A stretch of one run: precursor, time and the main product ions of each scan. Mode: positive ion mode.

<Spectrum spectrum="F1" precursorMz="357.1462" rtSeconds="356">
<mzs>133.102 141.090 172.124 213.139 219.118 263.087 309.208 339.255 342.341 357.147</mzs>
<intensities>41 35 36 33 38 33 34 79 34 100</intensities>
</Spectrum>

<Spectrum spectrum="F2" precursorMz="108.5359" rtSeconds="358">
<mzs>87.008 97.516 98.512</mzs>
<intensities>43 100 45</intensities>
</Spectrum>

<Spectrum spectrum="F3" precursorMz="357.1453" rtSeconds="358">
<mzs>149.094 163.073 236.246 237.222 263.232 284.176 332.326 355.153 355.301 357.146</mzs>
<intensities>28 27 29 30 30 32 35 72 29 100</intensities>
</Spectrum>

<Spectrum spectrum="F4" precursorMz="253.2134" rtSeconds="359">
<mzs>97.103 99.985 101.064 111.118 149.124 161.130 185.149 219.215 237.216 253.211</mzs>
<intensities>43 34 28 45 35 32 34 41 28 100</intensities>
</Spectrum>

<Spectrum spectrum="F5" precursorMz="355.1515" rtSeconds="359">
<mzs>97.098 142.934 147.120 245.228 246.228 275.942 314.181 331.198 337.278 355.153</mzs>
<intensities>17 17 23 17 17 20 17 28 17 100</intensities>
</Spectrum>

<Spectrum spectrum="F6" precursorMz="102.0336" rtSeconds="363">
<mzs>88.022 97.026 102.031</mzs>
<intensities>65 100 49</intensities>
</Spectrum>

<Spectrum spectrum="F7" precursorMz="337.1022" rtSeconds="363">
<mzs>95.089 192.942 204.140 209.920 249.188 252.118 271.073 297.156 335.184 337.099</mzs>
<intensities>28 43 41 28 33 49 31 36 33 100</intensities>
</Spectrum>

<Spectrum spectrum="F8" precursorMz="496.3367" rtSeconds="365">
<mzs>104.105 140.074 184.069 185.133 226.216 277.003 428.250 460.211 461.332 496.333</mzs>
<intensities>68 35 100 31 41 39 30 35 34 60</intensities>
</Spectrum>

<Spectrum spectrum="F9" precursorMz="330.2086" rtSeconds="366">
<mzs>105.954 136.072 149.057 159.024 189.111 252.200 259.130 278.258 284.984 295.195</mzs>
<intensities>60 42 100 58 61 43 50 50 41 66</intensities>
</Spectrum>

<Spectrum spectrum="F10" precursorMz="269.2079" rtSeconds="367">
<mzs>95.088 97.098 125.135 147.120 157.100 165.159 177.004 215.176 232.209 269.208</mzs>
<intensities>33 21 22 17 17 16 16 18 32 100</intensities>
</Spectrum>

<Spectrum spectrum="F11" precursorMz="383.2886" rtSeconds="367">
<mzs>121.101 130.046 135.123 140.069 172.936 255.085 319.262 337.288 367.200 376.246</mzs>
<intensities>63 71 71 100 69 74 100 64 66 73</intensities>
</Spectrum>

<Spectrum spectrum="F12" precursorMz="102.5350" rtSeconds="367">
<mzs>79.017 79.030 88.021 90.017 91.024 97.027 98.025 100.033</mzs>
<intensities>86 33 59 35 37 100 29 27</intensities>
</Spectrum>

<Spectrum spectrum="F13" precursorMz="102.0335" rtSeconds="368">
<mzs>79.016 88.024 91.029 92.009 97.026</mzs>
<intensities>33 100 17 15 30</intensities>
</Spectrum>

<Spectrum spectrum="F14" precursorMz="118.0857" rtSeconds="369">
<mzs>82.014 118.086</mzs>
<intensities>22 100</intensities>
</Spectrum>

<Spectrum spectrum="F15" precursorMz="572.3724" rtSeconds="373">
<mzs>115.982 128.075 133.088 197.134 209.152 279.198 342.098 399.241 523.817 572.381</mzs>
<intensities>96 87 99 100 94 93 87 90 88 82</intensities>
</Spectrum>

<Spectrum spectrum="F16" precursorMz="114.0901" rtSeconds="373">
<mzs>91.540 114.092</mzs>
<intensities>25 100</intensities>
</Spectrum>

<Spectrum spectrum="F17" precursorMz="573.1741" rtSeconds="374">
<mzs>199.146 205.078 233.077 412.740 423.193 429.222 446.220 448.251 549.430 573.172</mzs>
<intensities>5 6 6 5 6 5 7 6 5 100</intensities>
</Spectrum>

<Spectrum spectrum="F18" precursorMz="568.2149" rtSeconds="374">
<mzs>113.057 149.059 150.062 193.086 287.146 341.102 342.106 347.184 457.239 566.343</mzs>
<intensities>21 100 27 37 21 83 40 21 24 20</intensities>
</Spectrum>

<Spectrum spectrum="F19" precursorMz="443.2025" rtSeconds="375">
<mzs>177.115 191.113 277.005 384.961 387.117 419.174 422.776 427.317 437.187 443.207</mzs>
<intensities>18 17 17 18 18 35 18 18 33 100</intensities>
</Spectrum>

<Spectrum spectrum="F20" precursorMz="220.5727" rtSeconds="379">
<mzs>105.034 106.038 109.106 164.083 165.996 179.020 197.010 209.062 215.019 218.069</mzs>
<intensities>100 49 34 47 41 41 50 51 33 32</intensities>
</Spectrum>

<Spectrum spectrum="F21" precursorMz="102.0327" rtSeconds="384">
<mzs>79.019 88.022 97.031</mzs>
<intensities>50 100 86</intensities>
</Spectrum>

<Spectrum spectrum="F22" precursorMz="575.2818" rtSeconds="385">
<mzs>89.075 139.075 319.224 339.218 363.230 496.416 550.493 572.324 573.297 575.281</mzs>
<intensities>11 10 10 11 11 11 11 10 16 100</intensities>
</Spectrum>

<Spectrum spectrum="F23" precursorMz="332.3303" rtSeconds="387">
<mzs>91.054 92.055 119.086 136.115 149.019 149.058 205.088 212.235 313.327 332.327</mzs>
<intensities>23 10 26 16 18 15 14 31 11 100</intensities>
</Spectrum>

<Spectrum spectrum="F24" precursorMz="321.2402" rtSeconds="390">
<mzs>85.098 107.076 115.113 151.093 269.188 275.155 276.153 278.195 319.225 321.244</mzs>
<intensities>34 35 37 41 35 32 31 36 33 100</intensities>
</Spectrum>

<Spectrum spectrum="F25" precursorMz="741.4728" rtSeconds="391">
<mzs>133.089 213.220 328.168 465.142 484.366 556.344 644.493 705.331 705.453 739.492</mzs>
<intensities>60 68 58 62 84 56 100 57 68 57</intensities>
</Spectrum>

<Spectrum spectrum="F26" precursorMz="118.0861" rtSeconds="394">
<mzs>99.817 118.085</mzs>
<intensities>2 100</intensities>
</Spectrum>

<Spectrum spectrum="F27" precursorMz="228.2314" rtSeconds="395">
<mzs>90.978 112.034 149.053 151.091 158.146 173.130 209.149 228.232</mzs>
<intensities>55 42 35 31 38 34 34 100</intensities>
</Spectrum>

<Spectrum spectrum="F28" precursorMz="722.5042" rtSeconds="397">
<mzs>133.086 140.069 157.115 177.113 225.120 265.161 479.332 667.516 706.709 722.502</mzs>
<intensities>72 38 36 46 43 40 37 42 41 100</intensities>
</Spectrum>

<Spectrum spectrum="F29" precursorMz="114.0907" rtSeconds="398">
<mzs>83.034 114.091</mzs>
<intensities>16 100</intensities>
</Spectrum>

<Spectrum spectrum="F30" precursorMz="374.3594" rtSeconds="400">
<mzs>109.114 125.093 156.137 161.061 163.079 164.118 177.094 326.341 359.726 374.358</mzs>
<intensities>27 26 28 25 28 25 50 25 28 100</intensities>
</Spectrum>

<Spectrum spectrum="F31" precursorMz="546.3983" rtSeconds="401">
<mzs>102.065 117.075 133.087 221.141 228.134 233.116 247.201 291.228 529.374 546.394</mzs>
<intensities>24 24 50 47 25 25 25 30 32 100</intensities>
</Spectrum>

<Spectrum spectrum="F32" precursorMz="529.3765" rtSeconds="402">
<mzs>133.088 229.794 249.131 350.306 428.267 452.964 512.842 520.861 521.364 523.351</mzs>
<intensities>55 72 64 58 55 57 73 100 87 57</intensities>
</Spectrum>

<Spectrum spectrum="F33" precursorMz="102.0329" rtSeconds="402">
<mzs>79.019 88.022 97.028</mzs>
<intensities>100 92 72</intensities>
</Spectrum>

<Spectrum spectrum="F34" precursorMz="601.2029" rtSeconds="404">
<mzs>161.094 163.071 305.250 315.268 381.098 395.172 479.166 505.307 550.287 601.201</mzs>
<intensities>19 14 15 13 15 15 19 13 15 100</intensities>
</Spectrum>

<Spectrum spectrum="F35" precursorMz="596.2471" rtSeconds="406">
<mzs>134.108 149.056 163.074 167.107 218.151 221.115 230.144 341.103 408.285 596.243</mzs>
<intensities>34 54 100 41 36 42 39 52 42 38</intensities>
</Spectrum>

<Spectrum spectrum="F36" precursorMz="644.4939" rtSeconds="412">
<mzs>113.133 177.107 342.327 393.351 429.375 456.343 466.326 625.440 627.377 644.486</mzs>
<intensities>36 30 25 24 41 29 26 26 28 100</intensities>
</Spectrum>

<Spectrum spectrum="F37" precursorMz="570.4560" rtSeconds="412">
<mzs>133.086 154.094 175.094 193.132 205.024 255.240 271.286 528.496 553.431 570.458</mzs>
<intensities>43 23 45 25 27 23 25 27 43 100</intensities>
</Spectrum>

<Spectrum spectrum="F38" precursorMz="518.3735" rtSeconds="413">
<mzs>95.050 137.132 193.135 315.247 369.223 441.328 472.299 483.359 515.379 518.374</mzs>
<intensities>9 8 9 8 8 12 8 8 8 100</intensities>
</Spectrum>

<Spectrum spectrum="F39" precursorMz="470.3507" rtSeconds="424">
<mzs>124.075 131.070 133.085 177.111 320.755 362.220 391.341 461.837 464.310 467.429</mzs>
<intensities>36 33 40 31 33 38 59 100 30 29</intensities>
</Spectrum>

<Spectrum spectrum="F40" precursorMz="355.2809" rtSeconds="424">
<mzs>95.089 115.085 151.152 165.059 244.152 264.136 331.307 336.974 337.271 355.280</mzs>
<intensities>23 34 22 21 23 18 17 19 27 100</intensities>
</Spectrum>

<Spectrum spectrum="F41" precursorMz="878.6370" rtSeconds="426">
<mzs>111.150 117.094 161.119 177.111 242.149 359.191 369.172 516.287 629.375 878.644</mzs>
<intensities>37 45 43 95 38 39 40 38 38 100</intensities>
</Spectrum>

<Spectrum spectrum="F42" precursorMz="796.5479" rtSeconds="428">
<mzs>135.107 210.116 250.920 421.094 512.397 519.314 639.350 725.317 792.584 796.544</mzs>
<intensities>18 15 17 19 16 15 16 14 25 100</intensities>
</Spectrum>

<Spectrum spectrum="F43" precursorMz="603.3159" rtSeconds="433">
<mzs>89.060 173.119 233.185 273.177 343.733 371.303 374.281 483.362 601.083 603.313</mzs>
<intensities>11 12 13 12 12 11 11 16 10 100</intensities>
</Spectrum>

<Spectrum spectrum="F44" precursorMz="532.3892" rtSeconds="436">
<mzs>125.102 134.092 233.113 234.131 285.176 321.250 513.379 529.333 530.258 532.393</mzs>
<intensities>27 23 24 25 26 22 21 19 24 100</intensities>
</Spectrum>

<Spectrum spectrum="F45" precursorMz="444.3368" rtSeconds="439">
<mzs>97.065 132.106 146.092 151.094 191.102 304.174 321.119 325.236 442.231 444.340</mzs>
<intensities>33 24 29 25 29 32 27 25 25 100</intensities>
</Spectrum>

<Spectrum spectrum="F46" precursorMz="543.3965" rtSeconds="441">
<mzs>128.115 133.065 177.115 215.015 475.302 504.106 529.347 534.905 535.876 541.424</mzs>
<intensities>52 51 48 51 49 62 100 53 62 49</intensities>
</Spectrum>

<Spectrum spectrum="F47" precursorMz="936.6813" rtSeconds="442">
<mzs>133.087 177.109 179.124 299.192 441.346 553.351 603.284 795.002 934.004 936.681</mzs>
<intensities>64 26 21 21 19 19 23 20 20 100</intensities>
</Spectrum>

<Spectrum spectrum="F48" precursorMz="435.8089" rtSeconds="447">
<mzs>133.086 144.073 188.112 217.145 318.192 318.690 381.307 399.330 416.308 417.341</mzs>
<intensities>61 48 45 42 46 44 41 47 47 100</intensities>
</Spectrum>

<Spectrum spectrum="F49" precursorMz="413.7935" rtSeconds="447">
<mzs>89.056 90.061 124.081 125.129 166.088 177.135 188.102 307.672 393.223 405.270</mzs>
<intensities>92 85 89 85 90 100 99 86 86 90</intensities>
</Spectrum>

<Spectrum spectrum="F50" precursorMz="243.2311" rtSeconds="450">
<mzs>99.113 117.090 171.098 184.901 202.994 209.152</mzs>
<intensities>61 100 63 89 57 78</intensities>
</Spectrum>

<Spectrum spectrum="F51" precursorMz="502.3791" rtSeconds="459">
<mzs>198.135 214.878 345.010 409.323 419.354 424.929 440.332 472.308 499.361 502.377</mzs>
<intensities>12 11 13 16 11 10 11 11 13 100</intensities>
</Spectrum>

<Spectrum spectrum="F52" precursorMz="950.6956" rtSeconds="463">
<mzs>133.087 195.138 255.288 401.087 469.305 527.108 629.670 642.389 662.600 950.699</mzs>
<intensities>39 26 26 25 26 24 26 25 35 100</intensities>
</Spectrum>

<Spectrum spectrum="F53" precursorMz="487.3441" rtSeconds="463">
<mzs>89.061 123.111 133.084 175.073 188.106 197.109 221.135 357.265 373.210 478.328</mzs>
<intensities>100 38 45 36 54 36 39 35 55 46</intensities>
</Spectrum>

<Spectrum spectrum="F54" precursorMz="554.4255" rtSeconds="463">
<mzs>127.150 133.082 162.969 190.114 372.714 453.904 495.342 538.435 551.351 554.420</mzs>
<intensities>46 61 61 60 52 52 47 50 48 100</intensities>
</Spectrum>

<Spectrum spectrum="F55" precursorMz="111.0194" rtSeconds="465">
<mzs>87.001 88.504 98.515 98.656 99.511 100.369 100.509 108.515 108.593 108.913</mzs>
<intensities>46 52 50 23 53 20 63 100 20 16</intensities>
</Spectrum>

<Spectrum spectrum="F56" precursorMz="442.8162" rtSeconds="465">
<mzs>131.073 133.087 222.142 232.129 307.205 318.702 329.682 371.227 434.304 434.814</mzs>
<intensities>77 96 71 98 68 77 66 72 100 66</intensities>
</Spectrum>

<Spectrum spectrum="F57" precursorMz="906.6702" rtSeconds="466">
<mzs>111.079 177.112 242.855 435.323 535.314 577.229 727.294 802.925 838.691 906.665</mzs>
<intensities>45 34 40 36 41 41 39 35 40 100</intensities>
</Spectrum>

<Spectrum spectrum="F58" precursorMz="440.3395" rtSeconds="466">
<mzs>89.060 161.046 210.119 232.127 238.154 274.178 318.695 329.196 431.834 432.821</mzs>
<intensities>100 51 59 50 55 48 58 92 79 52</intensities>
</Spectrum>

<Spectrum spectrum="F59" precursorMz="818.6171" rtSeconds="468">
<mzs>75.993 89.059 99.041 117.088 133.089 175.100 244.106 394.162 485.280 818.614</mzs>
<intensities>18 17 17 17 20 21 22 18 17 100</intensities>
</Spectrum>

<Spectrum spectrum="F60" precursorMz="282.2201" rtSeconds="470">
<mzs>134.097 167.109 211.139 212.205 223.091 228.904 263.913 282.222</mzs>
<intensities>11 11 13 6 10 15 13 100</intensities>
</Spectrum>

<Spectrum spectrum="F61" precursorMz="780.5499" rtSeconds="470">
<mzs>178.122 226.959 245.748 309.114 345.246 467.344 598.129 716.781 776.573 780.545</mzs>
<intensities>29 34 30 31 27 35 29 29 29 100</intensities>
</Spectrum>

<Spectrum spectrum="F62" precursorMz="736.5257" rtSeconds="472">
<mzs>165.126 215.122 278.126 349.310 395.773 463.282 517.263 733.208 734.498 736.523</mzs>
<intensities>44 36 37 40 38 40 39 42 52 100</intensities>
</Spectrum>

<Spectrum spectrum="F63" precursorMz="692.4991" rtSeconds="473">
<mzs>215.131 263.155 402.270 439.357 483.337 486.861 618.709 689.426 689.467 692.496</mzs>
<intensities>26 26 26 31 23 23 26 27 30 100</intensities>
</Spectrum>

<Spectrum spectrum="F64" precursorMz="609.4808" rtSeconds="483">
<mzs>133.086 149.101 177.168 184.892 199.151 296.282 327.223 328.228 529.403 530.411</mzs>
<intensities>36 27 30 27 27 27 100 32 71 80</intensities>
</Spectrum>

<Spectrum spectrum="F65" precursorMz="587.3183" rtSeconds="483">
<mzs>121.064 205.109 294.178 295.083 296.098 358.224 367.322 367.985 568.491 587.322</mzs>
<intensities>35 34 42 33 33 39 32 35 46 100</intensities>
</Spectrum>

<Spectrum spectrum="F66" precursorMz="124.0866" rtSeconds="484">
<mzs>123.085 123.968 124.035 124.086</mzs>
<intensities>18 15 11 100</intensities>
</Spectrum>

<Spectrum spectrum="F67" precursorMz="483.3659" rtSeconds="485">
<mzs>97.104 125.093 183.210 189.111 199.093 209.126 217.186 469.086 481.371 483.368</mzs>
<intensities>13 16 12 21 11 12 12 11 14 100</intensities>
</Spectrum>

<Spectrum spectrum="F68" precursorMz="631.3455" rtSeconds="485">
<mzs>221.085 283.266 285.118 324.290 327.224 425.377 511.395 545.342 614.475 631.348</mzs>
<intensities>12 12 14 13 24 19 17 13 13 100</intensities>
</Spectrum>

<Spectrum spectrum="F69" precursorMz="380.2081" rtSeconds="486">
<mzs>111.121 168.942 174.988 186.136 189.000 237.109 289.161 339.173 340.197 357.199</mzs>
<intensities>39 35 51 39 51 41 41 100 36 42</intensities>
</Spectrum>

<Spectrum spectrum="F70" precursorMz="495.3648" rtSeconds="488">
<mzs>81.073 123.116 168.036 265.142 280.132 337.818 349.667 381.277 479.389 495.365</mzs>
<intensities>15 11 14 12 12 12 11 16 13 100</intensities>
</Spectrum>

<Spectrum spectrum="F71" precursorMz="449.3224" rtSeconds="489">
<mzs>159.117 191.088 297.276 327.308 347.247 369.329 402.813 415.361 447.324 449.323</mzs>
<intensities>33 40 37 34 29 34 32 30 34 100</intensities>
</Spectrum>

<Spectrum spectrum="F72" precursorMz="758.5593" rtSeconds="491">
<mzs>133.086 149.130 191.104 226.953 237.228 329.228 363.257 378.223 555.345 758.560</mzs>
<intensities>37 26 30 29 31 30 35 34 31 100</intensities>
</Spectrum>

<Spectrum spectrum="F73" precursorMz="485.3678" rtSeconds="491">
<mzs>134.046 285.827 306.046 311.253 410.303 431.358 445.158 467.387 469.323 483.372</mzs>
<intensities>73 75 92 68 100 86 73 83 78 87</intensities>
</Spectrum>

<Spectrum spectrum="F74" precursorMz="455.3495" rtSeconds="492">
<mzs>95.085 109.066 123.115 137.132 179.177 191.176 227.174 377.316 395.334 408.394</mzs>
<intensities>35 37 51 100 33 43 50 49 58 35</intensities>
</Spectrum>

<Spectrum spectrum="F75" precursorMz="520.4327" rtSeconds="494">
<mzs>133.090 216.914 231.165 241.247 284.260 301.193 404.770 488.701 517.395 520.431</mzs>
<intensities>26 22 23 22 26 26 22 23 26 100</intensities>
</Spectrum>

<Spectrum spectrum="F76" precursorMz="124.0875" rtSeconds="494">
<mzs>109.062 124.087</mzs>
<intensities>45 100</intensities>
</Spectrum>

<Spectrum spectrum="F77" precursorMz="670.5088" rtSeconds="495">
<mzs>89.058 133.084 145.120 181.950 187.108 205.095 215.152 301.227 631.627 670.507</mzs>
<intensities>17 36 14 16 18 14 16 14 14 100</intensities>
</Spectrum>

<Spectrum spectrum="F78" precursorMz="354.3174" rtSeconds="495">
<mzs>80.946 99.063 99.119 113.078 206.916 216.928 296.166 314.182 315.211 331.299</mzs>
<intensities>82 68 91 78 100 75 73 89 51 59</intensities>
</Spectrum>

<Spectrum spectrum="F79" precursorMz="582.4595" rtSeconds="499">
<mzs>89.060 133.087 177.110 206.105 209.052 257.249 341.250 387.853 512.303 582.457</mzs>
<intensities>33 33 67 32 42 31 36 38 32 100</intensities>
</Spectrum>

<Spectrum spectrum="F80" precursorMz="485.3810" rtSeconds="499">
<mzs>151.008 151.069 154.818 226.944 295.093 327.247 341.302 424.082 469.418 485.388</mzs>
<intensities>45 51 37 36 39 35 36 35 36 100</intensities>
</Spectrum>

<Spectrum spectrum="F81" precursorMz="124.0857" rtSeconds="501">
<mzs>123.088 123.964 124.037 124.087</mzs>
<intensities>27 24 19 100</intensities>
</Spectrum>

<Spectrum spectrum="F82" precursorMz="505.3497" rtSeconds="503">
<mzs>115.072 121.989 133.084 169.040 199.124 216.174 284.022 461.753 489.794 491.390</mzs>
<intensities>96 68 71 66 100 78 69 71 71 79</intensities>
</Spectrum>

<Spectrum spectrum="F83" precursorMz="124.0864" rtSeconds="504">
<mzs>112.350 124.086</mzs>
<intensities>18 100</intensities>
</Spectrum>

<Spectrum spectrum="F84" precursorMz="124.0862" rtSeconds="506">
<mzs>107.062 124.085</mzs>
<intensities>21 100</intensities>
</Spectrum>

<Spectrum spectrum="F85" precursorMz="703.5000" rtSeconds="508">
<mzs>139.111 147.120 211.089 277.129 305.135 422.363 537.446 603.470 700.517 703.508</mzs>
<intensities>48 51 52 50 50 55 49 48 58 100</intensities>
</Spectrum>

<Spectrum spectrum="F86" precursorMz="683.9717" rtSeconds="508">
<mzs>177.116 227.132 302.132 303.211 309.201 379.252 515.655 669.446 681.996 683.967</mzs>
<intensities>90 66 61 64 70 70 73 67 90 100</intensities>
</Spectrum>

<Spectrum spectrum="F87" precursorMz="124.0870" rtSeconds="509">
<mzs>123.094 124.035 124.055 124.086</mzs>
<intensities>24 12 10 100</intensities>
</Spectrum>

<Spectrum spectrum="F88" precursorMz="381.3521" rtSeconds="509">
<mzs>105.078 145.100 157.102 170.992 173.130 254.159 255.215 273.251 313.301 381.350</mzs>
<intensities>26 40 22 31 23 22 27 24 25 100</intensities>
</Spectrum>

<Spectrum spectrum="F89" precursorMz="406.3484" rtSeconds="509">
<mzs>98.001 113.138 129.094 180.096 225.097 361.332 370.308 383.305 389.324 391.219</mzs>
<intensities>67 80 62 61 77 91 68 63 100 73</intensities>
</Spectrum>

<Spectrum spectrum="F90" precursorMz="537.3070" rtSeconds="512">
<mzs>140.062 159.077 177.118 189.000 223.100 407.965 507.822 509.683 535.368 537.306</mzs>
<intensities>28 29 23 25 25 33 24 25 24 100</intensities>
</Spectrum>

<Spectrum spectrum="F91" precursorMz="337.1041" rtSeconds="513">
<mzs>156.137 184.890 200.864 218.868 252.915 263.297 298.313 335.123 337.101</mzs>
<intensities>27 26 24 15 28 3 21 17 100</intensities>
</Spectrum>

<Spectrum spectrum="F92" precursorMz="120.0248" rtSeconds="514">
<mzs>109.019 111.018</mzs>
<intensities>100 60</intensities>
</Spectrum>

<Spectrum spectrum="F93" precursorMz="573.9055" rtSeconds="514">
<mzs>133.084 181.195 403.380 562.829 562.923 563.928 565.376 565.892 569.299 573.908</mzs>
<intensities>53 34 37 33 56 36 35 33 43 100</intensities>
</Spectrum>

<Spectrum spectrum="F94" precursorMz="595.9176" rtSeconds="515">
<mzs>89.059 136.142 177.112 232.130 284.840 285.815 323.858 329.221 407.395 593.951</mzs>
<intensities>100 57 53 52 52 56 50 52 55 60</intensities>
</Spectrum>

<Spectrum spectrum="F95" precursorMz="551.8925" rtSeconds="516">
<mzs>80.056 102.072 146.090 177.112 265.159 417.734 418.260 541.414 543.378 544.382</mzs>
<intensities>52 50 57 100 46 46 44 56 70 94</intensities>
</Spectrum>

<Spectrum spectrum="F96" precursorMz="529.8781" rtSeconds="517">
<mzs>89.060 133.088 210.111 226.961 295.691 321.269 336.248 339.292 395.221 521.357</mzs>
<intensities>64 76 42 41 39 39 37 39 46 100</intensities>
</Spectrum>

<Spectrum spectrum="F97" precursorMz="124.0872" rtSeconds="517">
<mzs>77.003 124.085</mzs>
<intensities>11 100</intensities>
</Spectrum>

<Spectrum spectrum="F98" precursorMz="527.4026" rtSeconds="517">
<mzs>80.056 102.067 113.138 133.087 146.094 190.909 221.139 287.170 295.677 459.279</mzs>
<intensities>46 57 44 100 54 59 48 49 44 62</intensities>
</Spectrum>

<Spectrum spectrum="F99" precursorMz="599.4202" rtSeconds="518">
<mzs>125.138 148.129 151.116 158.957 237.118 249.116 296.855 371.901 597.420 599.428</mzs>
<intensities>25 31 21 27 26 24 24 26 27 100</intensities>
</Spectrum>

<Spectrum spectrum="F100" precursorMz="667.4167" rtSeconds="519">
<mzs>136.079 153.128 227.211 323.292 376.277 445.347 599.430 621.402 664.560 665.531</mzs>
<intensities>21 18 19 18 23 18 100 19 24 20</intensities>
</Spectrum>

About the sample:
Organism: Homo sapiens
Instrument: maXis
Treatment: personal products resumed
Clinical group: healthy
Material: skin swab, Foot
Time: week 8.5
Method: C18 positive ESI, maXis Q-TOF
Data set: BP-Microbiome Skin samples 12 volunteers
